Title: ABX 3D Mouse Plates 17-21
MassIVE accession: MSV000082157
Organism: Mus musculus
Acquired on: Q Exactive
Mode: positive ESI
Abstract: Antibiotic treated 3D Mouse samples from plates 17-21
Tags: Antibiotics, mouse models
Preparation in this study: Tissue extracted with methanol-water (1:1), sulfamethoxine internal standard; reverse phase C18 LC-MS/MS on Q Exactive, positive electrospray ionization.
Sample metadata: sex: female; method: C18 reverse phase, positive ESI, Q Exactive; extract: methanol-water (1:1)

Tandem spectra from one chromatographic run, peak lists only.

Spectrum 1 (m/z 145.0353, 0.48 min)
84.9598:16 97.0074:7 103.0542:11 104.0087:4 121.9662:7 122.0192:100 126.9553:8

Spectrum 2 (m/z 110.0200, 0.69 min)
68.9627:2 69.9342:10 72.9373:9 77.9989:17 86.0063:2 87.0041:100 88.0045:3 90.9477:6 96.0094:8 105.0033:2

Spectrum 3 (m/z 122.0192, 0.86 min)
60.9869:4 62.9293:2 78.9973:6 80.9303:1 84.9598:7 97.0076:22 99.0031:4 100.0241:1 103.9426:1 104.0082:4 107.0731:1 116.9660:2 120.0238:2 122.0192:100

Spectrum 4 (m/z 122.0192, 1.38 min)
60.9869:3 62.9294:2 78.9973:6 80.9302:1 80.9927:1 84.9599:6 85.9328:1 97.0076:21 99.0032:5 104.0084:5 107.0728:1 116.9662:2 120.0238:2 122.0192:100

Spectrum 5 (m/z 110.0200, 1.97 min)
67.0543:3 68.9627:4 69.9343:10 70.9421:2 72.9374:3 77.9989:18 81.0701:3 87.0041:100 88.0044:10 90.9475:2 96.0092:11 97.0096:3

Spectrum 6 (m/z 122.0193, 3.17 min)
56.9653:8 60.9869:2 62.9294:2 70.0128:12 78.9971:5 79.0181:37 80.9303:6 88.0231:12 97.0076:25 100.0240:10 104.0086:3 107.0728:5 116.9660:2 122.0192:100

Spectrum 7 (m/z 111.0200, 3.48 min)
55.9349:12 68.9632:3 69.9342:23 70.9421:45 70.9582:100 72.9377:5 77.9991:5 87.0041:46 88.0043:93 88.9524:17 88.9685:32 89.0020:18 97.0096:31 98.0077:3

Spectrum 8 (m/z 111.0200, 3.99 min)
55.9348:10 68.9629:3 69.9343:21 70.9421:30 70.9581:78 72.9374:3 77.9989:13 87.0041:41 88.0043:100 88.9524:8 88.9686:28 89.0020:21 97.0096:43 98.0073:8

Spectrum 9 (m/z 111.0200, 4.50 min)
55.0548:4 55.9349:11 68.9629:4 69.9343:18 70.9421:25 70.9582:75 77.9989:10 87.0041:55 88.0043:100 88.9525:10 88.9685:24 89.0020:13 97.0096:45 98.0073:8

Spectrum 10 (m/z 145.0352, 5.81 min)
62.9294:11 78.9971:2 84.9599:4 97.0077:6 103.9556:7 104.0087:3 120.9647:7 121.9661:62 122.0192:100 122.9637:4 145.0351:2

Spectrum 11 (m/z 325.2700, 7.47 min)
83.0859:5 116.9720:26 233.9003:60 238.8796:20 243.8844:36 261.8951:100 279.9064:9

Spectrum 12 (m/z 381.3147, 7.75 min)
83.0858:9 197.1324:21 209.1328:40 211.1474:9 213.1278:10 215.1435:26 223.1485:17 227.1433:59 229.1589:10 237.1634:19 241.1589:19 251.1799:19 363.3039:50 381.3185:100

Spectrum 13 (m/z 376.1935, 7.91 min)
55.9346:3 72.9377:3 81.0706:3 118.9435:3 131.0479:2 151.8428:3 274.9518:3 293.9735:3 326.0140:3 333.1510:25 334.1666:10 335.1668:100 336.1715:11 353.1767:3

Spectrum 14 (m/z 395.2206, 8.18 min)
116.9717:32 131.0002:33 158.9951:28 173.0107:55 174.9895:71 177.0056:32 181.0522:26 185.0106:23 187.0261:23 189.0056:87 203.0219:21 313.1658:62 331.1777:100 349.1876:52

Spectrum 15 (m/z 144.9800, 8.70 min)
62.9294:21 103.9555:11 120.9648:2 121.9661:100 144.9821:4

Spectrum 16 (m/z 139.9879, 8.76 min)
57.9353:19 72.9374:2 74.0967:3 98.9613:8 116.9719:100 139.9878:4

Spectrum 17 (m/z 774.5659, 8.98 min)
56.9463:5 66.9536:6 86.0968:10 184.0734:100 266.8908:7 313.7019:7 394.8315:10

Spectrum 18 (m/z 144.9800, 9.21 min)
62.9294:23 103.9555:13 121.9661:100 144.9821:4

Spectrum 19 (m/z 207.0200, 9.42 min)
113.9638:2 115.9640:100 116.9725:5 133.9745:27 156.9907:3 165.9907:7 184.0014:11

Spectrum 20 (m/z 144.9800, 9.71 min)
62.9295:20 103.9555:12 121.9662:100 144.9821:4

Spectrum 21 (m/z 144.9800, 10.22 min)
62.9294:23 103.9556:12 121.9662:100 144.9822:4

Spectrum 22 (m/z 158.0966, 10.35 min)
60.0225:4 78.0388:5 90.9766:55 102.0912:7 117.9596:6 124.9359:6 135.0461:6 158.0967:100

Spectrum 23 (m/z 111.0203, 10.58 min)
57.0355:22 70.0656:100 80.0091:26 80.9231:22

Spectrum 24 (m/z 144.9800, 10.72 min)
62.9295:19 103.9556:11 121.9662:100 144.9822:4

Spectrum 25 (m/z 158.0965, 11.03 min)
90.9766:31 102.0913:6 117.9598:5 158.0965:100

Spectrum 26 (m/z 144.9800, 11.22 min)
62.9295:21 103.9556:11 121.9662:100 144.9823:4

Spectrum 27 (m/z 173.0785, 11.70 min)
132.0811:8 173.0784:100

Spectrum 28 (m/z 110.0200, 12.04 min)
68.9628:4 69.9343:8 72.9374:4 77.9989:22 86.0064:2 87.0041:100 88.0042:18 90.9477:3 96.0093:6 97.0095:6
